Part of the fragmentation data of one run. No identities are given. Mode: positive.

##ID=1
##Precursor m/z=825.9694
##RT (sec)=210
#Ion m/z | I
265.0696 | 19
295.1280 | 15
425.1024 | 15
490.5811 | 18
559.9871 | 20
617.0785 | 24
619.2328 | 18
628.8564 | 16
654.7765 | 18
691.3708 | 19
749.2543 | 16
789.1964 | 21
822.0085 | 20
825.9702 | 100

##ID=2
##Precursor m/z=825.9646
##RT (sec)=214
#Ion m/z | I
355.1139 | 13
364.1441 | 15
382.0148 | 15
538.1912 | 17
579.0499 | 19
585.8821 | 14
597.9821 | 17
633.6887 | 14
648.1845 | 14
656.6725 | 14
661.5751 | 16
669.2002 | 15
698.9407 | 14
825.9612 | 100

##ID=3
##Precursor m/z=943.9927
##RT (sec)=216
#Ion m/z | I
267.1140 | 7
308.1902 | 7
348.2989 | 8
409.2247 | 6
424.4759 | 14
515.4788 | 8
650.0019 | 8
653.9371 | 6
656.8205 | 6
683.4407 | 7
692.4322 | 7
715.1808 | 15
902.0148 | 11
943.9943 | 100

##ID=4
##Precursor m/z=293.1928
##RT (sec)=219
#Ion m/z | I
188.9812 | 23
193.1247 | 39
197.0273 | 29
207.1248 | 48
212.0966 | 51
230.0984 | 100
231.1700 | 30
234.1024 | 32
237.1251 | 24
248.1202 | 49
254.9101 | 32
257.1193 | 100
266.0853 | 25
267.0904 | 32

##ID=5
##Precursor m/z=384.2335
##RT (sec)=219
#Ion m/z | I
178.1220 | 13
183.1497 | 53
184.1537 | 5
185.9323 | 3
194.0894 | 3
201.1277 | 3
203.0233 | 3
203.1245 | 3
205.1308 | 100
212.0958 | 3
233.0838 | 3
293.2480 | 3
300.0476 | 3
344.9709 | 3

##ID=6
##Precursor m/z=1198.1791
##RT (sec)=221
#Ion m/z | I
277.1774 | 100
278.1792 | 19
334.8152 | 3
534.3006 | 5
562.3260 | 5
583.5739 | 3
594.9786 | 3
727.4260 | 3
877.0354 | 3
925.7333 | 4
943.9965 | 12
944.9953 | 3
954.4091 | 3
1054.3593 | 3

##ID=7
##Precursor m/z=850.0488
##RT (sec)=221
#Ion m/z | I
216.1051 | 4
274.9770 | 5
310.1478 | 4
334.0863 | 6
415.9499 | 6
496.0499 | 4
582.8016 | 5
591.4770 | 5
592.7450 | 5
660.0613 | 5
675.9678 | 12
715.0125 | 5
808.0023 | 100
809.0043 | 15

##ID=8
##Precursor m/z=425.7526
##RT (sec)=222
#Ion m/z | I
218.0926 | 66
240.1106 | 43
246.9687 | 64
272.0964 | 41
290.9291 | 58
321.2462 | 65
328.2001 | 45
337.6694 | 44
363.2101 | 45
366.1655 | 44
389.0259 | 47
403.2074 | 100
406.9578 | 57
419.2207 | 43

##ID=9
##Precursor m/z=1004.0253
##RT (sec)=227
#Ion m/z | I
380.9668 | 18
470.7812 | 15
519.5110 | 14
608.9175 | 15
716.3851 | 17
778.4579 | 16
787.0971 | 22
788.8006 | 17
812.6655 | 20
861.4642 | 16
865.0652 | 20
944.0056 | 100
944.2544 | 21
945.0001 | 28

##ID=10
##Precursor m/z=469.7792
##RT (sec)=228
#Ion m/z | I
172.1150 | 61
233.0655 | 100
234.0745 | 65
237.0630 | 64
252.1184 | 78
283.1537 | 65
296.0171 | 66
297.1759 | 55
306.1291 | 85
324.1495 | 56
343.2279 | 54
359.6882 | 59
447.2645 | 87
468.1894 | 82

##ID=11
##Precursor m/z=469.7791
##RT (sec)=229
#Ion m/z | I
205.9901 | 100
231.1733 | 50
278.8732 | 50
295.1329 | 86
303.1761 | 47
305.0017 | 45
311.0874 | 45
316.7336 | 62
344.0176 | 59
364.8462 | 71
375.0083 | 61
390.9829 | 53
444.2710 | 49
447.7243 | 54

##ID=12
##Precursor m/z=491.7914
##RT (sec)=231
#Ion m/z | I
166.0899 | 81
257.1620 | 64
275.0095 | 51
285.1365 | 80
306.0543 | 60
321.1183 | 100
322.0699 | 56
354.8656 | 64
398.7818 | 62
408.9938 | 67
433.1138 | 55
451.7963 | 98
470.2440 | 63
473.2029 | 47

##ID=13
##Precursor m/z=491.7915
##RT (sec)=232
#Ion m/z | I
207.0550 | 77
234.0763 | 69
247.0505 | 90
262.9431 | 84
300.0754 | 93
330.3840 | 100
348.1494 | 81
349.0460 | 68
376.9881 | 75
379.2633 | 79
384.7505 | 96
405.1490 | 68
467.8944 | 65
469.2363 | 71

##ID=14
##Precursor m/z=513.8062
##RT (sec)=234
#Ion m/z | I
177.1291 | 94
205.0417 | 98
207.1442 | 82
261.0659 | 79
325.8380 | 80
349.0263 | 70
365.9487 | 70
371.9721 | 100
379.4688 | 71
381.0120 | 74
394.9033 | 69
398.9731 | 77
418.0510 | 67
481.3129 | 80

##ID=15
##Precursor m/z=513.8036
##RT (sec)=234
#Ion m/z | I
203.1764 | 82
237.0204 | 77
267.1393 | 63
307.1646 | 67
332.0370 | 64
362.9930 | 100
370.8353 | 59
377.0934 | 92
412.9354 | 82
424.9076 | 73
426.0532 | 77
436.0202 | 74
467.0435 | 84
496.2206 | 82

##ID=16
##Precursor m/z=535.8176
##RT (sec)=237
#Ion m/z | I
188.1060 | 72
215.0676 | 84
227.0190 | 84
266.1628 | 100
333.9336 | 75
336.0683 | 63
337.1018 | 66
386.8637 | 76
397.2327 | 83
426.4694 | 98
447.0473 | 65
465.2585 | 62
476.1566 | 88
479.1686 | 65

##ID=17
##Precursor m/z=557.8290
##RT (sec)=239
#Ion m/z | I
195.0935 | 70
254.9479 | 76
261.0971 | 84
277.9683 | 71
303.1535 | 75
367.1809 | 77
383.2184 | 77
400.8073 | 76
432.1137 | 100
461.1248 | 60
498.3162 | 69
524.0889 | 68
539.3514 | 61
553.1505 | 77

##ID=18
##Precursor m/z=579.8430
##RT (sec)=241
#Ion m/z | I
177.1082 | 64
243.1176 | 100
265.1587 | 62
338.8553 | 85
359.9814 | 94
383.9114 | 79
434.8834 | 84
438.9261 | 66
443.8852 | 79
471.7111 | 92
480.8616 | 66
520.9117 | 75
560.8179 | 60
579.8481 | 87

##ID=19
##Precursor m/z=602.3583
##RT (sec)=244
#Ion m/z | I
184.9846 | 68
188.0986 | 100
192.0729 | 93
222.1464 | 61
232.1268 | 64
377.0701 | 67
396.0538 | 61
419.9168 | 69
423.0157 | 80
466.2042 | 63
467.1659 | 83
486.9669 | 61
494.8107 | 73
510.8564 | 69

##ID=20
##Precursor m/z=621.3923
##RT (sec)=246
#Ion m/z | I
246.9701 | 81
283.0328 | 100
299.0504 | 83
353.2198 | 81
354.7783 | 84
419.2236 | 63
424.4727 | 86
442.4878 | 88
448.1624 | 86
493.0208 | 86
496.2254 | 78
525.2797 | 66
528.0920 | 75
603.2997 | 66

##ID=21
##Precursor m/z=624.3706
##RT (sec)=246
#Ion m/z | I
184.8353 | 15
207.9631 | 17
283.1717 | 16
318.8981 | 15
377.0394 | 22
432.1604 | 16
447.3635 | 16
529.9578 | 15
539.1974 | 14
558.0287 | 16
566.0135 | 20
575.7029 | 15
598.5812 | 16
622.0224 | 100

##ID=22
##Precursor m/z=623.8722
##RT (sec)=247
#Ion m/z | I
223.1569 | 13
305.0008 | 14
324.2289 | 12
394.9718 | 19
402.8500 | 12
432.8359 | 15
464.1317 | 14
472.1212 | 15
482.9504 | 14
507.1724 | 15
511.2365 | 15
540.0010 | 15
558.0795 | 14
622.0261 | 100

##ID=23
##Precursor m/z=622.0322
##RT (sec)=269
#Ion m/z | I
229.1138 | 15
287.9519 | 12
327.2112 | 9
352.8681 | 11
416.9039 | 12
417.9125 | 10
443.2016 | 10
444.5249 | 11
474.0655 | 9
484.9697 | 13
514.3251 | 9
523.2845 | 13
546.0538 | 10
622.0284 | 100

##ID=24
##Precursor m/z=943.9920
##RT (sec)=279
#Ion m/z | I
213.1487 | 10
267.0710 | 6
347.0505 | 6
398.9879 | 7
429.0952 | 6
453.1922 | 9
502.5989 | 8
672.4388 | 9
688.8036 | 6
692.5398 | 8
750.8876 | 7
811.9528 | 7
848.9539 | 6
943.9976 | 100

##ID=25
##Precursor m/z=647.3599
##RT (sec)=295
#Ion m/z | I
177.0899 | 36
195.0904 | 14
207.0995 | 100
223.1283 | 16
225.1078 | 17
239.1277 | 15
267.1145 | 23
283.1472 | 50
339.1609 | 13
394.1954 | 17
482.1574 | 14
541.1011 | 13
541.2644 | 15
542.9832 | 13

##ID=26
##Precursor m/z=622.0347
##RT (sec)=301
#Ion m/z | I
268.0441 | 12
275.1017 | 13
313.8953 | 10
355.0908 | 18
403.1880 | 15
461.9790 | 13
469.7190 | 13
471.2565 | 17
477.9251 | 10
488.0375 | 10
491.2646 | 14
552.0447 | 10
565.0227 | 10
622.0264 | 100

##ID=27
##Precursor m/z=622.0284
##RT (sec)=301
#Ion m/z | I
289.0390 | 11
345.2158 | 14
368.9975 | 12
425.9653 | 12
437.8978 | 12
453.0151 | 11
469.1862 | 13
518.8834 | 11
521.3675 | 10
525.7739 | 11
530.7778 | 12
540.0042 | 12
571.0852 | 11
622.0349 | 100

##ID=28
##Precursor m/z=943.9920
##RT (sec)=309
#Ion m/z | I
352.0331 | 10
483.9696 | 9
506.1205 | 9
512.2728 | 9
526.7897 | 8
550.2203 | 10
674.9352 | 8
696.5169 | 8
704.9388 | 8
795.1475 | 7
846.7967 | 10
925.0164 | 9
941.6229 | 8
943.9949 | 100

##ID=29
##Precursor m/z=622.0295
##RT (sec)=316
#Ion m/z | I
196.1005 | 16
226.9368 | 17
303.6831 | 19
318.0435 | 22
335.1735 | 21
350.8076 | 17
371.2056 | 17
377.1597 | 15
451.3829 | 22
454.8413 | 17
503.0347 | 18
527.0343 | 20
565.3603 | 15
622.0260 | 100

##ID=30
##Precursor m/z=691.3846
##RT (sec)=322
#Ion m/z | I
177.0875 | 27
193.1122 | 5
207.1011 | 100
235.0318 | 5
239.1238 | 9
253.1403 | 7
269.1397 | 10
283.1534 | 52
284.1472 | 7
415.1756 | 4
459.0449 | 4
465.2499 | 4
567.3167 | 5
638.9287 | 4

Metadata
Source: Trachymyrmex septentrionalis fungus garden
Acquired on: maXis
Sample: extract: dichloromethane/methanol; material: fungus garden; method: C18 reversed phase, ESI, maXis Q-TOF
Title: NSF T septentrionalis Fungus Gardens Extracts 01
